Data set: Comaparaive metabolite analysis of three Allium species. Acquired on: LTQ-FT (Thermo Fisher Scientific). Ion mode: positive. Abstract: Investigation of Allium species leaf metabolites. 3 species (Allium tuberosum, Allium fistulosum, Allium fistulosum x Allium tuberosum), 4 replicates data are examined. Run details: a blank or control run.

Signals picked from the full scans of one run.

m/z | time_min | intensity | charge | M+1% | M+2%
1125.686 | 39.88 | 1.1e4 | - | - | -
541.274 | 39.88 | 1.1e4 | - | - | -
391.284 | 39.88 | 9.8e3 | - | - | -
317.085 | 39.88 | 8.9e3 | - | - | -
142.098 | 39.91 | 1.8e4 | - | - | -
850.252 | 39.91 | 1.7e4 | - | - | -
376.022 | 39.91 | 1.0e4 | - | - | -
810.377 | 39.94 | 3.8e4 | - | - | -
376.032 | 39.94 | 2.7e4 | 1 | 38 | -
556.173 | 39.98 | 2.8e4 | - | - | -
316.088 | 39.98 | 1.5e4 | - | - | -
612.289 | 39.98 | 1.1e4 | - | - | -
489.037 | 40.01 | 3.7e4 | - | - | -
380.037 | 40.01 | 2.1e4 | - | - | -
392.108 | 40.01 | 1.6e4 | - | - | -
241.074 | 40.01 | 1.5e4 | - | - | -
611.299 | 40.01 | 9.0e3 | - | - | -
742.194 | 40.10 | 1.5e4 | - | - | -
625.275 | 40.10 | 1.2e4 | - | - | -
684.086 | 40.13 | 1.6e4 | - | - | -
304.634 | 40.13 | 1.1e4 | - | - | -
554.185 | 40.13 | 9.1e3 | - | - | -
538.155 | 40.16 | 1.0e4 | - | - | -
469.345 | 40.16 | 8.0e3 | - | - | -
416.017 | 40.16 | 7.8e3 | - | - | -
810.884 | 40.19 | 2.9e4 | - | - | -
609.240 | 40.19 | 1.8e4 | - | - | -
818.914 | 40.19 | 1.6e4 | - | - | -
810.844 | 40.19 | 1.5e4 | - | - | -
516.041 | 40.19 | 7.2e3 | - | - | -
309.998 | 40.22 | 2.8e4 | - | - | -
812.421 | 40.22 | 2.5e4 | - | - | -
376.031 | 40.22 | 2.4e4 | - | - | -
539.625 | 40.22 | 1.9e4 | - | - | -
280.248 | 40.22 | 1.1e4 | - | - | -
379.043 | 40.22 | 1.1e4 | - | - | -
558.920 | 40.25 | 3.1e4 | - | - | -
315.100 | 40.25 | 2.8e4 | - | - | -
540.938 | 40.25 | 2.1e4 | - | - | -
568.192 | 40.25 | 2.0e4 | - | - | -
1118.691 | 40.25 | 1.3e4 | - | - | -
380.025 | 40.25 | 1.2e4 | - | - | -
1101.733 | 40.25 | 1.0e4 | - | - | -
378.028 | 40.28 | 1.9e4 | - | - | -
703.212 | 40.28 | 1.6e4 | - | - | -
315.089 | 40.31 | 4.8e4 | - | - | -
539.617 | 40.34 | 2.1e4 | 1 | 48 | -
1120.730 | 40.34 | 1.7e4 | - | - | -
223.015 | 40.34 | 1.5e4 | - | - | -
555.182 | 40.34 | 9.4e3 | - | - | -
1119.691 | 40.34 | 9.1e3 | - | - | -
810.483 | 40.34 | 8.7e3 | - | - | -
414.010 | 40.41 | 2.0e4 | - | - | -
359.745 | 40.41 | 1.7e4 | - | - | -
378.028 | 40.44 | 2.0e4 | - | - | -
379.033 | 40.44 | 9.4e3 | - | - | -
613.165 | 40.47 | 2.6e4 | - | - | -
264.090 | 40.47 | 2.5e4 | - | - | -
316.087 | 40.47 | 1.5e4 | - | - | -
520.138 | 40.47 | 8.7e3 | - | - | -
317.099 | 40.47 | 8.5e3 | - | - | -
810.878 | 40.50 | 2.9e4 | 1 | 40 | -
810.467 | 40.50 | 1.2e4 | - | - | -
378.028 | 40.53 | 1.8e4 | - | - | -
316.088 | 40.53 | 1.5e4 | - | - | -
419.442 | 40.53 | 1.4e4 | - | - | -
389.100 | 40.53 | 1.2e4 | - | - | -
538.141 | 40.53 | 1.0e4 | - | - | -
521.136 | 40.53 | 9.2e3 | - | - | -
415.018 | 40.56 | 2.5e4 | - | - | -
1102.667 | 40.56 | 1.6e4 | - | - | -
628.217 | 40.59 | 1.5e4 | - | - | -
538.156 | 40.59 | 1.1e4 | - | - | -
554.189 | 40.59 | 1.0e4 | - | - | -
625.276 | 40.62 | 1.7e4 | - | - | -
223.064 | 40.62 | 1.6e4 | - | - | -
815.215 | 40.62 | 9.7e3 | - | - | -
810.378 | 40.72 | 3.8e4 | - | - | -
558.585 | 40.78 | 3.1e4 | - | - | -
463.137 | 40.78 | 3.0e4 | - | - | -
376.032 | 40.81 | 2.7e4 | - | - | -
778.229 | 40.84 | 2.1e4 | - | - | -
410.031 | 40.84 | 1.1e4 | - | - | -
810.876 | 40.87 | 3.2e4 | - | - | -
470.357 | 40.87 | 2.7e4 | - | - | -
482.154 | 40.87 | 2.3e4 | - | - | -
811.437 | 40.87 | 2.2e4 | - | - | -
269.809 | 40.87 | 1.8e4 | - | - | -
359.743 | 40.87 | 1.7e4 | - | - | -
1125.684 | 40.87 | 1.4e4 | - | - | -
612.289 | 40.87 | 1.1e4 | - | - | -
539.146 | 40.90 | 2.6e4 | - | - | -
236.164 | 40.90 | 1.6e4 | - | - | -
1139.652 | 40.90 | 1.6e4 | - | - | -
379.043 | 40.90 | 1.3e4 | - | - | -
810.450 | 40.93 | 2.9e4 | - | - | -
389.105 | 40.93 | 2.6e4 | - | - | -
463.118 | 40.93 | 1.6e4 | - | - | -
756.109 | 40.96 | 4.1e4 | - | - | -
830.129 | 40.96 | 1.6e4 | - | - | -
607.264 | 40.96 | 1.2e4 | - | - | -
810.971 | 40.96 | 1.1e4 | - | - | -
304.630 | 40.96 | 7.6e3 | - | - | -
382.029 | 40.99 | 2.4e4 | - | - | -
269.811 | 40.99 | 2.0e4 | - | - | -
359.751 | 41.02 | 1.9e4 | - | - | -
253.086 | 41.02 | 1.8e4 | - | - | -
555.175 | 41.05 | 3.9e4 | - | - | -
810.882 | 41.05 | 3.2e4 | 2 | 56 | -
309.998 | 41.05 | 2.8e4 | - | - | -
392.108 | 41.05 | 1.9e4 | - | - | -
473.064 | 41.08 | 9.8e3 | - | - | -
818.413 | 41.11 | 2.0e4 | - | - | -
810.843 | 41.11 | 1.6e4 | - | - | -
540.621 | 41.11 | 1.3e4 | - | - | -
308.000 | 41.14 | 3.2e4 | - | - | -
1118.686 | 41.14 | 8.4e3 | - | - | -
537.101 | 41.14 | 6.2e3 | - | - | -
223.015 | 41.17 | 1.5e4 | - | - | -
512.273 | 41.17 | 1.5e4 | - | - | -
490.036 | 41.17 | 9.8e3 | - | - | -
481.162 | 41.17 | 9.6e3 | - | - | -
537.167 | 41.20 | 8.4e3 | - | - | -
539.623 | 41.26 | 2.0e4 | - | - | -
142.098 | 41.26 | 1.8e4 | - | - | -
743.191 | 41.26 | 1.7e4 | - | - | -
371.101 | 41.26 | 1.6e4 | - | - | -
379.033 | 41.26 | 6.6e3 | - | - | -
810.342 | 41.29 | 2.2e4 | - | - | -
406.138 | 41.29 | 1.9e4 | - | - | -
380.042 | 41.29 | 1.1e4 | - | - | -
249.206 | 41.32 | 3.0e4 | - | - | -
1139.653 | 41.32 | 1.8e4 | - | - | -
399.045 | 41.32 | 1.4e4 | - | - | -
810.379 | 41.36 | 4.1e4 | - | - | -
316.085 | 41.39 | 1.2e4 | - | - | -
317.099 | 41.39 | 7.6e3 | - | - | -
315.101 | 41.45 | 1.4e4 | - | - | -
810.376 | 41.48 | 3.6e4 | - | - | -
563.056 | 41.48 | 1.9e4 | - | - | -
269.812 | 41.51 | 2.3e4 | - | - | -
1102.670 | 41.51 | 1.4e4 | - | - | -
224.013 | 41.51 | 1.1e4 | - | - | -
304.633 | 41.51 | 8.4e3 | - | - | -
578.311 | 41.54 | 2.1e4 | - | - | -
539.154 | 41.54 | 1.3e4 | - | - | -
359.742 | 41.57 | 1.7e4 | - | - | -
540.958 | 41.57 | 1.2e4 | - | - | -
235.184 | 41.57 | 1.1e4 | - | - | -
376.032 | 41.60 | 3.2e4 | - | - | -
812.420 | 41.60 | 2.3e4 | - | - | -
463.120 | 41.60 | 2.3e4 | - | - | -
378.029 | 41.60 | 2.0e4 | - | - | -
811.386 | 41.60 | 1.8e4 | - | - | -
316.088 | 41.60 | 1.6e4 | - | - | -
520.138 | 41.60 | 1.3e4 | - | - | -
612.290 | 41.60 | 1.3e4 | - | - | -
811.453 | 41.60 | 1.1e4 | - | - | -
376.021 | 41.60 | 8.9e3 | - | - | -
684.087 | 41.63 | 2.3e4 | - | - | -
1120.730 | 41.63 | 1.8e4 | - | - | -
553.262 | 41.63 | 1.7e4 | - | - | -
389.100 | 41.63 | 1.6e4 | - | - | -
611.179 | 41.63 | 1.3e4 | - | - | -
399.046 | 41.63 | 1.1e4 | - | - | -
378.039 | 41.66 | 4.1e4 | 1 | 25 | -
318.090 | 41.66 | 2.4e4 | - | - | -
309.998 | 41.66 | 2.4e4 | - | - | -
482.154 | 41.66 | 1.9e4 | - | - | -
591.069 | 41.69 | 1.4e4 | - | - | -
317.086 | 41.69 | 9.8e3 | - | - | -
810.875 | 41.72 | 3.4e4 | - | - | -
264.090 | 41.72 | 3.0e4 | - | - | -
539.624 | 41.72 | 2.1e4 | - | - | -
810.936 | 41.75 | 4.6e4 | - | - | -
315.086 | 41.75 | 3.7e4 | - | - | -
539.603 | 41.75 | 2.1e4 | - | - | -
466.127 | 41.78 | 2.1e4 | - | - | -
512.273 | 41.78 | 1.7e4 | - | - | -
613.175 | 41.78 | 9.7e3 | - | - | -
757.109 | 41.81 | 2.4e4 | - | - | -
318.093 | 41.81 | 1.7e4 | - | - | -
643.210 | 41.81 | 9.3e3 | - | - | -
392.109 | 41.85 | 1.8e4 | - | - | -
249.206 | 41.88 | 3.1e4 | - | - | -
815.215 | 41.91 | 1.7e4 | - | - | -
1495.685 | 41.91 | 1.5e4 | - | - | -
830.129 | 41.91 | 1.5e4 | - | - | -
371.156 | 41.91 | 1.3e4 | - | - | -
488.039 | 41.91 | 1.1e4 | - | - | -
790.249 | 41.91 | 1.0e4 | - | - | -
810.880 | 41.94 | 3.3e4 | - | - | -
1103.704 | 41.94 | 2.9e4 | - | - | -
482.153 | 41.94 | 1.9e4 | - | - | -
359.749 | 41.94 | 1.8e4 | - | - | -
818.914 | 41.94 | 1.7e4 | - | - | -
380.042 | 41.94 | 1.6e4 | - | - | -
235.174 | 41.94 | 1.2e4 | - | - | -
378.039 | 41.97 | 4.0e4 | - | - | -
378.028 | 41.97 | 2.2e4 | - | - | -
378.018 | 42.00 | 7.3e3 | - | - | -
614.164 | 42.03 | 1.9e4 | - | - | -
563.056 | 42.03 | 1.6e4 | - | - | -
414.010 | 42.03 | 1.4e4 | - | - | -
236.165 | 42.03 | 1.2e4 | - | - | -
227.983 | 42.03 | 8.4e3 | - | - | -
223.015 | 42.10 | 1.4e4 | - | - | -
594.156 | 42.10 | 1.4e4 | - | - | -
810.380 | 42.13 | 4.4e4 | - | - | -
555.183 | 42.13 | 1.6e4 | - | - | -
578.812 | 42.13 | 1.6e4 | - | - | -
463.121 | 42.16 | 2.8e4 | - | - | -
591.069 | 42.16 | 1.4e4 | - | - | -
315.082 | 42.16 | 1.3e4 | - | - | -
241.074 | 42.16 | 1.1e4 | - | - | -
378.026 | 42.19 | 2.3e4 | - | - | -
359.747 | 42.19 | 2.2e4 | - | - | -
811.374 | 42.19 | 1.8e4 | - | - | -
628.184 | 42.19 | 1.4e4 | - | - | -
235.183 | 42.22 | 5.1e4 | - | - | -
297.082 | 42.22 | 4.7e4 | - | - | -
378.039 | 42.22 | 3.8e4 | - | - | -
628.209 | 42.22 | 1.8e4 | - | - | -
1132.703 | 42.22 | 5.7e3 | - | - | -
338.109 | 42.25 | 3.3e4 | - | - | -
376.032 | 42.25 | 3.2e4 | - | - | -
389.104 | 42.25 | 2.7e4 | - | - | -
309.997 | 42.25 | 2.4e4 | - | - | -
818.413 | 42.25 | 1.7e4 | - | - | -
391.285 | 42.25 | 1.6e4 | - | - | -
198.185 | 42.25 | 1.2e4 | - | - | -
538.140 | 42.25 | 1.1e4 | - | - | -
539.612 | 42.28 | 2.0e4 | - | - | -
280.248 | 42.28 | 1.3e4 | - | - | -
473.065 | 42.28 | 9.3e3 | - | - | -
568.192 | 42.31 | 2.6e4 | - | - | -
668.177 | 42.31 | 1.1e4 | - | - | -
614.165 | 42.31 | 1.1e4 | - | - | -
391.102 | 42.31 | 1.0e4 | - | - | -
540.939 | 42.34 | 1.6e4 | - | - | -
223.064 | 42.34 | 1.4e4 | - | - | -
612.291 | 42.34 | 1.3e4 | - | - | -
224.012 | 42.37 | 3.7e4 | - | - | -
264.090 | 42.37 | 3.1e4 | - | - | -
810.341 | 42.37 | 2.0e4 | - | - | -
625.363 | 42.37 | 1.2e4 | - | - | -
558.586 | 42.40 | 2.5e4 | - | - | -
465.134 | 42.40 | 1.6e4 | - | - | -
380.022 | 42.40 | 1.1e4 | - | - | -
249.206 | 42.43 | 3.2e4 | - | - | -
864.268 | 42.43 | 1.6e4 | - | - | -
556.173 | 42.46 | 4.0e4 | - | - | -
309.998 | 42.46 | 3.0e4 | - | - | -
406.139 | 42.46 | 1.4e4 | - | - | -
315.098 | 42.49 | 3.7e4 | - | - | -
609.240 | 42.49 | 1.6e4 | - | - | -
1134.744 | 42.49 | 1.4e4 | - | - | -
380.042 | 42.49 | 1.2e4 | - | - | -
810.381 | 42.52 | 4.3e4 | - | - | -
716.230 | 42.52 | 1.4e4 | - | - | -
540.956 | 42.52 | 1.2e4 | - | - | -
382.029 | 42.55 | 2.3e4 | - | - | -
539.628 | 42.55 | 1.6e4 | - | - | -
1118.690 | 42.55 | 1.2e4 | - | - | -
539.147 | 42.58 | 3.1e4 | - | - | -
554.185 | 42.58 | 1.3e4 | - | - | -
379.043 | 42.58 | 1.3e4 | - | - | -
377.046 | 42.58 | 1.1e4 | - | - | -
142.098 | 42.62 | 1.6e4 | - | - | -
241.074 | 42.62 | 1.0e4 | - | - | -
556.156 | 42.62 | 9.1e3 | - | - | -
358.368 | 42.68 | 2.8e4 | - | - | -
378.028 | 42.68 | 2.0e4 | - | - | -
643.210 | 42.68 | 1.3e4 | - | - | -
461.330 | 42.68 | 1.2e4 | - | - | -
198.185 | 42.68 | 9.7e3 | - | - | -
810.970 | 42.68 | 9.0e3 | - | - | -
464.121 | 42.68 | 7.9e3 | - | - | -
629.203 | 42.71 | 1.4e4 | - | - | -
465.134 | 42.71 | 1.3e4 | - | - | -
541.615 | 42.71 | 1.3e4 | - | - | -
539.147 | 42.74 | 3.5e4 | - | - | -
609.219 | 42.74 | 8.9e3 | - | - | -
818.915 | 42.77 | 1.8e4 | - | - | -
811.387 | 42.77 | 1.4e4 | - | - | -
1134.748 | 42.77 | 1.3e4 | - | - | -
378.040 | 42.83 | 4.0e4 | - | - | -
227.983 | 42.83 | 1.3e4 | - | - | -
610.294 | 42.86 | 3.4e4 | - | - | -
593.158 | 42.86 | 3.0e4 | - | - | -
266.233 | 42.86 | 2.9e4 | - | - | -
359.746 | 42.86 | 1.9e4 | - | - | -
1124.646 | 42.86 | 1.4e4 | - | - | -
612.291 | 42.86 | 1.3e4 | - | - | -
1123.718 | 42.86 | 1.1e4 | - | - | -
537.142 | 42.89 | 3.4e4 | 1 | 42 | -
249.206 | 42.89 | 3.2e4 | - | - | -
628.208 | 42.89 | 2.0e4 | - | - | -
610.244 | 42.89 | 9.1e3 | - | - | -
224.012 | 42.92 | 2.8e4 | - | - | -
483.050 | 42.92 | 2.0e4 | - | - | -
607.264 | 42.92 | 1.1e4 | - | - | -
376.050 | 42.92 | 8.0e3 | - | - | -
371.101 | 42.96 | 2.4e4 | - | - | -
463.120 | 42.96 | 2.2e4 | - | - | -
378.027 | 42.96 | 2.1e4 | - | - | -
779.229 | 42.96 | 1.7e4 | - | - | -
810.879 | 42.99 | 3.0e4 | - | - | -
591.068 | 43.02 | 8.4e3 | - | - | -
389.100 | 43.05 | 1.7e4 | - | - | -
631.191 | 43.05 | 1.5e4 | - | - | -
614.164 | 43.08 | 1.6e4 | - | - | -
311.995 | 43.08 | 1.3e4 | - | - | -
280.248 | 43.11 | 9.2e3 | - | - | -
810.377 | 43.14 | 3.5e4 | - | - | -
380.024 | 43.14 | 1.9e4 | - | - | -
516.041 | 43.14 | 1.5e4 | - | - | -
629.204 | 43.14 | 1.1e4 | - | - | -
1123.715 | 43.14 | 1.1e4 | - | - | -
540.939 | 43.17 | 2.2e4 | - | - | -
1102.671 | 43.17 | 1.6e4 | - | - | -
1118.689 | 43.17 | 1.5e4 | - | - | -
538.141 | 43.17 | 1.0e4 | - | - | -
465.135 | 43.17 | 1.0e4 | - | - | -
480.164 | 43.20 | 1.1e4 | - | - | -
703.213 | 43.23 | 3.2e4 | - | - | -
376.032 | 43.23 | 2.9e4 | - | - | -
461.330 | 43.23 | 1.3e4 | - | - | -
198.185 | 43.23 | 1.0e4 | - | - | -
541.282 | 43.26 | 4.1e4 | - | - | -
463.118 | 43.26 | 2.2e4 | - | - | -
253.086 | 43.26 | 1.8e4 | - | - | -
811.387 | 43.26 | 1.1e4 | - | - | -
345.282 | 43.29 | 2.0e4 | - | - | -
215.849 | 43.29 | 1.6e4 | - | - | -
811.456 | 43.29 | 1.2e4 | - | - | -
686.188 | 43.32 | 2.0e4 | - | - | -
818.916 | 43.32 | 1.7e4 | - | - | -
628.207 | 43.32 | 1.4e4 | - | - | -
142.098 | 43.32 | 1.1e4 | - | - | -
810.381 | 43.35 | 3.8e4 | - | - | -
594.156 | 43.35 | 1.7e4 | - | - | -
391.285 | 43.35 | 1.6e4 | - | - | -
241.074 | 43.35 | 1.1e4 | - | - | -
512.273 | 43.38 | 2.1e4 | - | - | -
556.155 | 43.38 | 9.0e3 | - | - | -
380.041 | 43.38 | 7.4e3 | - | - | -
1132.704 | 43.41 | 1.4e4 | - | - | -
317.090 | 43.41 | 1.2e4 | - | - | -
378.040 | 43.44 | 4.1e4 | - | - | -
776.217 | 43.44 | 9.4e3 | - | - | -
235.159 | 43.44 | 9.1e3 | - | - | -
389.103 | 43.47 | 3.4e4 | - | - | -
643.210 | 43.47 | 1.9e4 | - | - | -
381.036 | 43.50 | 4.8e4 | - | - | -
297.083 | 43.50 | 1.1e4 | - | - | -
237.187 | 43.50 | 1.1e4 | - | - | -
376.021 | 43.50 | 9.3e3 | - | - | -
610.295 | 43.53 | 3.9e4 | - | - | -
519.129 | 43.53 | 9.7e3 | - | - | -
463.122 | 43.56 | 4.4e4 | - | - | -
1133.744 | 43.56 | 3.2e4 | - | - | -
378.029 | 43.56 | 2.5e4 | - | - | -
380.025 | 43.56 | 1.4e4 | - | - | -
480.151 | 43.56 | 1.3e4 | - | - | -
554.186 | 43.60 | 1.5e4 | - | - | -
538.141 | 43.60 | 1.5e4 | - | - | -
380.042 | 43.60 | 9.3e3 | - | - | -
669.174 | 43.63 | 1.2e4 | - | - | -
473.065 | 43.66 | 1.4e4 | - | - | -
481.162 | 43.66 | 1.4e4 | - | - | -
465.120 | 43.66 | 1.2e4 | - | - | -
1123.720 | 43.66 | 1.2e4 | - | - | -
382.030 | 43.69 | 2.8e4 | - | - | -
235.176 | 43.69 | 2.4e4 | - | - | -
553.262 | 43.69 | 1.9e4 | - | - | -
811.375 | 43.69 | 1.7e4 | - | - | -
628.219 | 43.69 | 1.3e4 | - | - | -
810.470 | 43.69 | 1.2e4 | - | - | -
391.104 | 43.72 | 1.7e4 | - | - | -
406.138 | 43.72 | 1.3e4 | - | - | -
630.202 | 43.72 | 1.1e4 | - | - | -
512.273 | 43.75 | 1.8e4 | - | - | -
359.749 | 43.75 | 1.7e4 | - | - | -
376.022 | 43.75 | 8.2e3 | - | - | -
482.154 | 43.78 | 2.0e4 | - | - | -
614.165 | 43.78 | 1.9e4 | - | - | -
593.147 | 43.78 | 1.1e4 | - | - | -
470.357 | 43.81 | 2.0e4 | - | - | -
611.180 | 43.81 | 1.2e4 | - | - | -
379.044 | 43.81 | 1.0e4 | - | - | -
810.882 | 43.84 | 3.2e4 | - | - | -
378.029 | 43.84 | 2.5e4 | - | - | -
380.025 | 43.84 | 1.2e4 | - | - | -
541.282 | 43.87 | 3.7e4 | - | - | -
311.995 | 43.87 | 1.1e4 | - | - | -
519.129 | 43.87 | 1.0e4 | - | - | -
466.130 | 43.90 | 2.0e4 | - | - | -
371.156 | 43.90 | 1.5e4 | - | - | -
264.090 | 43.90 | 1.4e4 | - | - | -
